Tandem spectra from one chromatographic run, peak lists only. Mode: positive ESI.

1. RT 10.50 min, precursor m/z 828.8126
idx|Ion m/z|norm. int.
1|226.9485|100
2|216.9192|54
3|352.8982|18
4|420.8681|15
5|362.9215|14
6|200.9533|13
7|270.9727|11
8|244.9520|10
9|354.8960|9
10|422.8641|9
11|312.0412|9
12|176.0647|8
13|422.9372|8
14|294.9349|8
15|437.1854|8
16|430.9111|7
17|218.9046|7
18|135.0011|7
19|158.9596|7
20|244.9769|7
21|149.0122|7
22|281.0060|6
23|498.8973|6
24|262.9458|5
25|202.9891|5
26|284.8925|5
27|420.8178|5

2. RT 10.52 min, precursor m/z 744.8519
idx|Ion m/z|norm. int.
1|200.9500|100
2|226.9485|43
3|270.9743|39
4|134.9995|16
5|404.9068|15
6|336.9182|14
7|158.9666|10
8|675.5922|8
9|216.9230|8
10|362.9075|5
11|352.8795|4
12|227.9299|4
13|377.2066|4
14|200.9003|4
15|406.9256|4
16|378.2258|4
17|610.4673|4
18|268.9366|4
19|406.9640|3
20|286.0443|3
21|392.2762|3

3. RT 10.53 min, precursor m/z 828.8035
idx|Ion m/z|norm. int.
1|226.9470|100
2|216.9218|46
3|362.9264|23
4|352.8867|18
5|158.9601|16
6|354.8906|15
7|218.9146|15
8|200.9459|14
9|352.8370|13
10|294.9354|13
11|420.8784|9
12|135.0057|9
13|270.9699|9
14|336.9255|8
15|826.7304|8
16|353.9102|7
17|284.9135|6
18|418.9782|6
19|227.9572|6
20|265.1139|6
21|216.8824|6
22|488.9286|6
23|353.9361|5
24|488.8647|5
25|169.0330|5
26|261.1417|5

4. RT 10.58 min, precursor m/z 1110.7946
idx|Ion m/z|norm. int.
1|226.9485|100
2|430.9086|56
3|362.9261|40
4|498.9030|31
5|294.9240|26
6|566.8893|24
7|634.8655|23
8|270.9756|19
9|431.9240|17
10|702.8774|16
11|770.8453|13
12|200.9385|8
13|256.9506|8
14|566.8188|7
15|676.8395|7
16|135.0017|7
17|265.1771|7
18|791.0506|7
19|432.9433|7
20|300.8972|6
21|362.8543|6
22|964.7657|6
23|227.9519|6
24|282.9813|6
25|838.8340|6
26|568.8646|6
27|817.9251|6
28|447.8933|5
29|638.8843|5
30|323.1812|5
31|342.2089|5
32|432.9040|5
33|567.7420|5

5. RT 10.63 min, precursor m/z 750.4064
idx|Ion m/z|norm. int.
1|709.3827|100
2|711.3798|41
3|710.3886|39
4|226.9500|13
5|712.3709|12
6|270.9725|9
7|709.2806|8
8|711.2906|8
9|216.9249|5
10|750.4147|5
11|135.0017|4
12|709.2237|4
13|158.9586|4
14|352.8960|3
15|216.9090|3
16|206.8863|3
17|695.3402|3
18|653.3172|2
19|710.2321|2
20|693.3367|2

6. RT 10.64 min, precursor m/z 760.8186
idx|Ion m/z|norm. int.
1|226.9502|100
2|184.0679|52
3|216.9212|36
4|352.8927|20
5|158.9619|16
6|218.9201|11
7|362.9312|10
8|200.9539|7
9|270.9758|7
10|430.9102|6
11|336.9198|6
12|420.8736|5
13|200.9114|5
14|134.9967|5
15|357.0014|5
16|294.9374|4
17|146.9976|4
18|270.9192|4
19|212.0944|4
20|474.9212|4
21|284.8932|3
22|354.9287|3
23|217.0419|3
24|353.9110|3
25|621.5172|3
26|356.0825|3
27|362.8714|3

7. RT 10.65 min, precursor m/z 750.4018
idx|Ion m/z|norm. int.
1|709.3762|100
2|711.3809|60
3|710.3816|47
4|226.9480|20
5|709.2860|15
6|712.3833|14
7|270.9751|11
8|134.9977|8
9|216.9178|7
10|200.9550|5
11|693.3659|4
12|750.3913|4
13|694.3603|4
14|713.3844|4
15|202.9839|4
16|336.9370|4
17|158.9601|4
18|685.4346|4
19|693.2408|3
20|711.2455|3
21|135.9991|3
22|695.3149|2
23|332.9494|2
24|653.2783|2
25|710.1927|2

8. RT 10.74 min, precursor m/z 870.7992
idx|Ion m/z|norm. int.
1|226.9492|100
2|200.9517|19
3|430.9152|17
4|270.9759|17
5|294.9341|16
6|158.9614|11
7|362.9324|9
8|498.8971|9
9|362.9088|8
10|336.9169|8
11|256.9627|7
12|420.9005|6
13|135.0064|6
14|472.9272|5
15|326.8694|5
16|528.8668|5
17|227.9455|5
18|328.8976|4
19|392.8949|4
20|394.8643|4
21|261.1535|4
22|325.9482|4
23|352.8996|4
24|343.8885|4
25|566.8548|4
26|228.9625|4
27|270.0044|4
28|119.9907|4
29|126.1674|3
30|380.9450|3
31|257.9432|3
32|342.7971|3
33|499.8858|3

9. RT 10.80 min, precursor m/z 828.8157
idx|Ion m/z|norm. int.
1|226.9524|100
2|216.9175|32
3|158.9621|15
4|362.9283|14
5|352.9012|14
6|135.0011|11
7|218.9127|11
8|294.9429|10
9|420.8822|10
10|200.9451|9
11|430.9012|8
12|362.8976|7
13|355.0307|7
14|474.9156|7
15|294.9188|6
16|298.0113|6
17|270.9721|6
18|542.9310|6
19|354.8946|6
20|336.8836|6
21|286.9848|6
22|284.9044|5
23|392.7215|5
24|176.0491|5
25|556.8553|5
26|162.9926|5
27|286.9428|5
28|301.0562|5

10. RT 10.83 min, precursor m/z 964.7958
idx|Ion m/z|norm. int.
1|226.9530|100
2|200.9502|37
3|430.9140|29
4|362.9297|27
5|420.8842|21
6|158.9645|17
7|270.9824|14
8|218.9167|14
9|352.9020|14
10|488.8643|11
11|353.9027|10
12|422.8869|10
13|362.8655|8
14|216.9236|8
15|354.9044|8
16|404.9255|8
17|556.8865|8
18|474.9483|8
19|336.9238|7
20|430.8521|7
21|692.8050|7
22|826.7557|6
23|284.9080|6
24|276.9461|6
25|421.9048|6
26|423.9435|6
27|491.9109|6
28|311.0229|6
29|227.9503|5

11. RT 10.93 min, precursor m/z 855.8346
idx|Ion m/z|norm. int.
1|226.9494|100
2|200.9531|22
3|362.9261|17
4|243.9391|16
5|448.3809|15
6|134.9981|13
7|447.8995|12
8|244.9745|11
9|284.9084|11
10|294.9331|11
11|430.9121|11
12|226.8379|9
13|270.9823|7
14|312.0527|7
15|315.0023|7
16|242.9200|7
17|311.0097|7
18|378.9124|7
19|311.9143|7
20|446.8892|6
21|270.9192|6
22|380.9513|6
23|158.9685|6
24|580.9651|5
25|177.0407|5

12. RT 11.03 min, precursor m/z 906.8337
idx|Ion m/z|norm. int.
1|226.9494|100
2|430.9146|36
3|362.9246|34
4|158.9631|15
5|294.9381|12
6|227.9440|8
7|498.9048|6
8|566.8912|5
9|362.8617|4
10|363.9275|4
11|566.8040|3
12|352.8863|2
13|156.9654|2
14|431.9171|2

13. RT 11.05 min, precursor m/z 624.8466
idx|Ion m/z|norm. int.
1|622.0333|100
2|226.9526|61
3|158.9616|39
4|216.9215|31
5|540.0095|25
6|623.0301|19
7|340.3607|15
8|477.9746|10
9|311.2896|10
10|475.9826|9
11|541.0256|9
12|621.9172|9
13|393.9829|8
14|200.9451|8
15|558.0145|8
16|622.9568|8
17|331.9428|7
18|371.9669|7
19|455.9895|7
20|294.9339|6
21|621.8606|6
22|559.0157|6
23|226.8880|5
24|395.9531|5
25|218.7716|5
26|286.0386|5
27|354.9644|5

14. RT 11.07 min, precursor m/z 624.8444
idx|Ion m/z|norm. int.
1|622.0270|100
2|226.9498|45
3|216.9242|33
4|540.0063|24
5|158.9585|22
6|623.0325|14
7|218.9173|14
8|200.9502|9
9|134.9997|9
10|558.0254|8
11|455.9843|8
12|455.9544|6
13|217.9321|6
14|413.9743|6
15|340.3711|5
16|539.9431|5
17|216.8905|5
18|478.9943|5
19|311.9709|5
20|270.9747|5
21|137.0120|5
22|475.9764|4
23|311.2458|4
24|311.2780|4
25|294.8621|4
26|134.0212|4
27|393.9544|4

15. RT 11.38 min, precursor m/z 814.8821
idx|Ion m/z|norm. int.
1|270.9745|100
2|200.9479|55
3|226.9480|37
4|134.9989|36
5|406.9579|10
6|474.9302|10
7|362.9233|9
8|269.0022|8
9|404.9135|8
10|271.9692|7
11|184.0763|6
12|200.9187|6
13|202.9909|6
14|336.9203|6
15|811.8100|6
16|256.9711|5
17|203.9922|5
18|472.9084|5
19|160.0241|5
20|158.9591|5
21|542.9169|4
22|268.8682|4
23|748.3416|4
24|204.0531|4
25|269.9724|4
26|268.9659|4

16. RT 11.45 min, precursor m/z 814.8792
idx|Ion m/z|norm. int.
1|270.9749|100
2|226.9520|60
3|134.9959|31
4|200.9463|27
5|336.9293|25
6|158.9625|19
7|336.9018|17
8|226.9191|13
9|811.8062|13
10|338.9435|10
11|810.8173|9
12|404.8981|9
13|810.7173|7
14|134.0144|7
15|811.7527|6
16|294.9002|5
17|387.9375|5
18|461.0043|5
19|132.9780|5
20|525.4417|5
21|573.9075|5

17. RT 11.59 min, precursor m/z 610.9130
idx|Ion m/z|norm. int.
1|200.9505|100
2|134.9992|75
3|270.9738|49
4|226.9523|30
5|134.0184|8
6|226.9071|7
7|269.9961|7
8|338.9700|7
9|244.9740|7
10|132.9754|7
11|202.9841|7
12|271.9832|6
13|336.9262|6
14|472.8405|5

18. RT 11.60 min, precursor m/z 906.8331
idx|Ion m/z|norm. int.
1|226.9493|100
2|362.9236|32
3|430.9090|27
4|294.9362|9
5|158.9620|8
6|498.8951|7
7|498.8452|3
8|566.8996|3
9|362.8539|3
10|294.8660|2
11|227.9534|2
12|431.9179|2
13|363.9074|2
14|634.8651|2
15|702.8312|2

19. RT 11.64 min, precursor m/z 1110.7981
idx|Ion m/z|norm. int.
1|430.9158|100
2|226.9501|86
3|362.9232|63
4|566.8901|41
5|498.8971|35
6|634.8740|25
7|294.9332|21
8|702.8856|21
9|158.9609|17
10|702.8532|13
11|431.9258|11
12|770.8408|11
13|634.8099|9
14|298.0313|9
15|472.8756|8
16|200.9461|7
17|134.9967|7
18|498.8386|6
19|838.8307|6
20|838.7775|6
21|226.8543|6
22|499.9071|6
23|703.8275|6
24|406.9446|6
25|502.0043|6
26|516.0048|5
27|449.9078|5
28|568.9132|5
29|218.9046|5
30|655.9244|5

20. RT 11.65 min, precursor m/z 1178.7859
idx|Ion m/z|norm. int.
1|430.9152|100
2|226.9516|63
3|566.8851|45
4|362.9300|41
5|634.8763|31
6|158.9619|30
7|498.8935|27
8|702.8720|16
9|770.8377|15
10|838.8478|13
11|363.9220|10
12|294.9471|9
13|294.9271|8
14|295.9406|7
15|474.9308|7
16|270.9847|7
17|838.7933|7
18|906.7773|7
19|431.9062|7
20|770.7748|7
21|702.8146|6
22|564.8955|6
23|796.8921|6
24|630.9456|5
25|501.9673|5

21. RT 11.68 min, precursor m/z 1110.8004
idx|Ion m/z|norm. int.
1|226.9493|100
2|430.9123|99
3|362.9236|72
4|498.9051|43
5|566.8890|29
6|294.9370|26
7|158.9652|19
8|702.8829|18
9|431.9134|15
10|702.8426|14
11|634.8364|13
12|770.8637|12
13|634.8896|11
14|363.9285|8
15|838.8113|7
16|501.9352|7
17|226.8730|6
18|472.9183|6
19|567.8910|6
20|202.8731|5
21|226.9083|5
22|404.9134|5
23|906.8269|5
24|135.0050|5
25|312.0422|5
26|636.8629|5
27|840.8460|5
28|198.9483|5
29|540.8933|4
30|298.0280|4
31|430.7910|4
32|176.0565|4
33|270.9800|4
34|499.9040|4
35|518.9755|4
36|770.7814|4

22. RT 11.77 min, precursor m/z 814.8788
idx|Ion m/z|norm. int.
1|270.9756|100
2|226.9492|58
3|200.9498|53
4|134.9996|26
5|811.8231|15
6|406.9384|13
7|270.9309|12
8|336.9328|11
9|404.9009|10
10|810.7942|10
11|271.9886|9
12|812.8088|8
13|158.9596|8
14|430.9045|7
15|269.9861|7
16|474.9515|6
17|338.9525|6
18|215.0220|5
19|228.9505|5
20|270.8835|5
21|159.9475|5
22|362.9342|5
23|546.9125|5
24|227.9490|5
25|379.8953|5
26|269.9494|5
27|406.9049|5
28|632.9025|5
29|813.3333|5
30|202.9849|5
31|200.9205|5
32|272.9338|5

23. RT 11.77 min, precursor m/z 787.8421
idx|Ion m/z|norm. int.
1|226.9481|100
2|243.9428|30
3|158.9632|23
4|244.9781|13
5|379.9104|13
6|270.9745|12
7|362.9273|10
8|176.0709|9
9|294.9456|9
10|227.9563|8
11|312.0399|8
12|314.9893|7
13|135.0064|7
14|430.8915|7
15|158.9382|7
16|785.6087|7
17|175.9540|7
18|184.0721|6
19|327.2187|6
20|311.9120|5
21|380.9214|5
22|337.8997|5
23|226.8084|5
24|362.8911|5
25|312.0014|5
26|499.9188|5
27|134.9928|5
28|200.9546|5
29|312.9929|5
30|356.9880|5
31|308.8938|5

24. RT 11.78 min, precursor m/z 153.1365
idx|Ion m/z|norm. int.
1|153.1350|100
2|125.1044|11
3|125.0840|3
4|114.0902|3

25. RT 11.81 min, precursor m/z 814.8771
idx|Ion m/z|norm. int.
1|270.9757|100
2|226.9503|54
3|135.0014|35
4|200.9495|30
5|336.9240|24
6|158.9651|16
7|811.7958|15
8|812.8093|13
9|406.9523|12
10|338.9633|11
11|362.9323|11
12|198.9565|10
13|810.8154|9
14|270.8921|8
15|226.9138|7
16|270.9185|7
17|430.9189|7
18|474.9415|7
19|363.9260|7
20|202.9849|7
21|338.9282|7
22|404.9086|7
23|362.8999|6
24|136.0060|6
25|404.8782|6
26|336.8926|6
27|134.9656|5
28|430.8904|5
29|268.9465|5
30|342.0360|5
31|679.0275|5
32|227.9008|4
33|243.9274|4
34|271.9871|4

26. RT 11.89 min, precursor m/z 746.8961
idx|Ion m/z|norm. int.
1|270.9758|100
2|200.9524|43
3|135.0008|34
4|226.9479|22
5|336.9287|21
6|271.9826|13
7|176.0652|8
8|404.9070|8
9|270.9177|7
10|158.9628|7
11|227.9594|7
12|134.9791|6
13|406.9394|6
14|272.9719|6
15|447.9195|6
16|268.9610|5
17|437.1827|5
18|362.8594|5
19|269.9925|5
20|140.9716|5
21|135.0266|5
22|175.9533|5
23|362.9202|5
24|406.9067|5
25|457.1113|4
26|406.9684|4
27|310.9682|4
28|274.0688|4
29|407.9805|4
30|489.3263|4

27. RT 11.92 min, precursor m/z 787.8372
idx|Ion m/z|norm. int.
1|226.9471|100
2|158.9623|24
3|243.9363|19
4|134.9958|16
5|362.9274|13
6|244.9820|12
7|312.0481|10
8|184.0714|9
9|200.9521|9
10|176.0722|9
11|315.0102|7
12|175.0349|7
13|244.9631|7
14|270.9500|6
15|404.8958|6
16|430.8698|6
17|309.9830|5
18|308.9791|5
19|162.0368|5
20|294.9381|5
21|244.9343|5
22|466.2448|5
23|247.0270|5
24|310.9265|5
25|311.9318|5
26|227.9594|4

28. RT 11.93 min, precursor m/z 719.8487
idx|Ion m/z|norm. int.
1|226.9505|100
2|158.9624|31
3|243.9375|22
4|176.0616|18
5|312.0407|14
6|134.9890|11
7|175.9514|11
8|172.9746|8
9|379.9237|7
10|200.9489|7
11|270.9827|7
12|228.9562|7
13|269.9991|7
14|648.5488|6
15|308.0094|6
16|312.9588|6
17|349.1741|6
18|242.9403|6
19|295.9397|6
20|159.9668|5
21|311.0159|5
22|381.0087|5
23|313.0491|5
24|106.9358|5
25|311.9344|5
26|378.8759|5

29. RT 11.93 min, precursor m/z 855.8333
idx|Ion m/z|norm. int.
1|226.9487|100
2|243.9386|29
3|158.9591|28
4|362.9175|21
5|430.9066|18
6|312.0420|15
7|270.9670|11
8|515.8923|10
9|447.9216|10
10|379.9107|10
11|447.8752|9
12|430.8506|9
13|244.9805|8
14|294.9380|7
15|174.9554|6
16|200.9504|6
17|380.9396|6
18|310.9249|6
19|314.9436|6
20|498.9069|6
21|693.8929|5
22|302.2013|5
23|379.1107|5

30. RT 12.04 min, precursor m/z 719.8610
idx|Ion m/z|norm. int.
1|226.9490|100
2|158.9630|59
3|243.9432|31
4|107.9637|22
5|312.0388|15
6|226.8924|12
7|294.9311|11
8|176.0429|10
9|200.9521|9
10|380.9540|9
11|244.9723|9
12|148.0342|7
13|200.9272|7
14|176.0650|7
15|135.0045|7
16|362.9189|6
17|430.9064|6
18|175.0285|6
19|243.0634|6
20|717.5144|6
21|311.0066|6
22|311.9289|6
23|379.8859|6
24|314.0215|6
25|404.9243|6
26|315.0045|5

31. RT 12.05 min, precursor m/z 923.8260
idx|Ion m/z|norm. int.
1|226.9478|100
2|362.9222|30
3|430.9161|22
4|158.9565|20
5|447.8977|14
6|270.9791|13
7|498.8931|13
8|379.9192|12
9|702.8348|11
10|311.9215|9
11|243.9540|8
12|448.0259|8
13|312.0290|8
14|404.9311|7
15|336.9197|7
16|448.9340|6
17|265.9733|6
18|314.9961|6
19|364.9381|6
20|379.0318|6
21|515.9152|6
22|245.9724|6
23|134.9939|6
24|515.8604|6
25|175.9555|5
26|311.8817|5
27|200.9265|5
28|158.8976|5
29|392.8900|5
30|719.9637|5

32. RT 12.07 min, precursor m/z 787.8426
idx|Ion m/z|norm. int.
1|226.9505|100
2|184.0721|22
3|270.9803|13
4|158.9602|13
5|243.9421|11
6|294.9404|10
7|244.9772|7
8|362.9214|7
9|379.9090|6
10|135.0031|6
11|447.8525|6
12|380.9578|5
13|200.9392|5
14|176.0520|5
15|228.9517|5
16|378.8961|5
17|380.9158|5
18|132.9671|4
19|326.9466|4
20|244.9472|4
21|378.8637|4
22|311.9329|4
23|448.9353|4

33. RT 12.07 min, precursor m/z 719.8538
idx|Ion m/z|norm. int.
1|226.9509|100
2|158.9606|27
3|244.9794|11
4|243.9435|11
5|200.9526|8
6|135.0015|7
7|362.9315|5
8|134.9802|5
9|311.1328|5
10|314.9727|5
11|226.9082|5
12|717.5414|4
13|244.9148|4
14|169.7919|4
15|336.9144|4
16|227.9397|4
17|379.9094|4
18|466.0868|3

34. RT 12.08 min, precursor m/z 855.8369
idx|Ion m/z|norm. int.
1|226.9492|100
2|158.9620|50
3|243.9380|19
4|200.9520|17
5|362.9271|16
6|447.9165|14
7|430.9044|14
8|311.9280|12
9|270.9701|11
10|447.8876|11
11|312.0286|11
12|363.9349|9
13|244.9784|9
14|404.9180|8
15|162.0448|8
16|176.0598|8
17|294.9234|7
18|515.9049|7
19|174.9511|7
20|310.9213|7
21|378.9183|6
22|515.9847|6
23|379.9148|6
24|227.9474|6
25|244.9488|6
26|242.9162|6
27|243.8983|6
28|175.9528|6
29|254.9750|5
30|336.8816|5
31|702.8445|5
32|216.9200|5
33|336.9267|5
34|411.9776|5
35|298.0215|5
36|814.8094|5

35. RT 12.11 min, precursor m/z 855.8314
idx|Ion m/z|norm. int.
1|226.9482|100
2|243.9367|31
3|158.9636|26
4|362.9227|25
5|294.9341|20
6|379.9205|16
7|200.9542|15
8|311.9269|15
9|176.0642|14
10|310.9143|13
11|378.8874|12
12|506.8672|10
13|430.9013|10
14|352.8900|9
15|336.9300|9
16|379.8844|8
17|270.9785|8
18|404.9218|7
19|228.9497|7
20|447.9041|7
21|448.9128|7
22|362.8870|6
23|227.9548|6
24|312.0189|6
25|380.8947|6
26|430.8667|6
27|446.8730|6
28|641.7359|6
29|110.9775|6
30|216.9212|6
31|354.8821|6
32|313.9270|5
33|684.6293|5

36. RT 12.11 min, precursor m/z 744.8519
idx|Ion m/z|norm. int.
1|200.9509|100
2|270.9774|54
3|226.9504|42
4|336.9263|23
5|404.9077|16
6|135.0010|14
7|158.9618|13
8|338.9598|10
9|310.9593|8
10|362.9309|7
11|243.9447|7
12|175.9477|7
13|265.9573|6
14|133.9758|5
15|268.9333|5
16|404.8393|5
17|256.9685|5
18|464.9095|5
19|430.9147|4
20|201.9579|4
21|227.9534|4
22|269.9561|4
23|472.8757|4
24|543.4260|4

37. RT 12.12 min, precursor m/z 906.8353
idx|Ion m/z|norm. int.
1|226.9502|100
2|362.9261|28
3|430.9125|23
4|294.9387|17
5|158.9632|10
6|498.9060|9
7|216.9271|4
8|566.8857|3
9|200.9511|3
10|431.9077|3
11|430.8539|2
12|270.9737|2
13|228.9639|2
14|135.0022|2

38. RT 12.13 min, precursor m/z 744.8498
idx|Ion m/z|norm. int.
1|200.9488|100
2|336.9209|59
3|226.9507|47
4|270.9698|41
5|472.9106|22
6|404.9065|21
7|158.9660|11
8|430.9034|10
9|134.9956|9
10|352.8980|9
11|362.9251|9
12|406.9377|9
13|446.9079|8
14|540.8177|8
15|284.9131|8
16|540.8663|8
17|542.9303|7
18|243.9191|7
19|474.9533|6
20|184.0750|6
21|268.9305|6
22|244.9778|5
23|339.0192|5
24|362.8734|5

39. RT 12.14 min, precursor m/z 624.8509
idx|Ion m/z|norm. int.
1|622.0292|100
2|226.9501|61
3|200.9492|59
4|216.9182|52
5|623.0316|37
6|540.0002|20
7|413.9773|16
8|158.9586|16
9|352.8846|9
10|541.0061|8
11|457.9710|7
12|336.9422|7
13|455.9922|7
14|218.9256|7
15|191.9622|6
16|621.8812|6
17|351.9550|6
18|241.9455|6
19|270.9675|5
20|558.0019|5
21|366.8574|5
22|477.9370|5
23|228.9145|5
24|120.9842|5

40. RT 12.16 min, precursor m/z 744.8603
idx|Ion m/z|norm. int.
1|200.9498|100
2|336.9208|21
3|226.9440|19
4|158.9594|11
5|135.0032|8
6|216.9215|8
7|243.9431|6
8|268.9347|6
9|270.9429|5
10|270.9754|5
11|175.9540|4
12|404.8926|4
13|262.1060|4
14|162.9687|4
15|472.8601|4
16|175.1450|4
17|269.8653|3
18|218.9185|3
19|264.8114|3

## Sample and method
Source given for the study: animalia
MS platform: maXis
Preparation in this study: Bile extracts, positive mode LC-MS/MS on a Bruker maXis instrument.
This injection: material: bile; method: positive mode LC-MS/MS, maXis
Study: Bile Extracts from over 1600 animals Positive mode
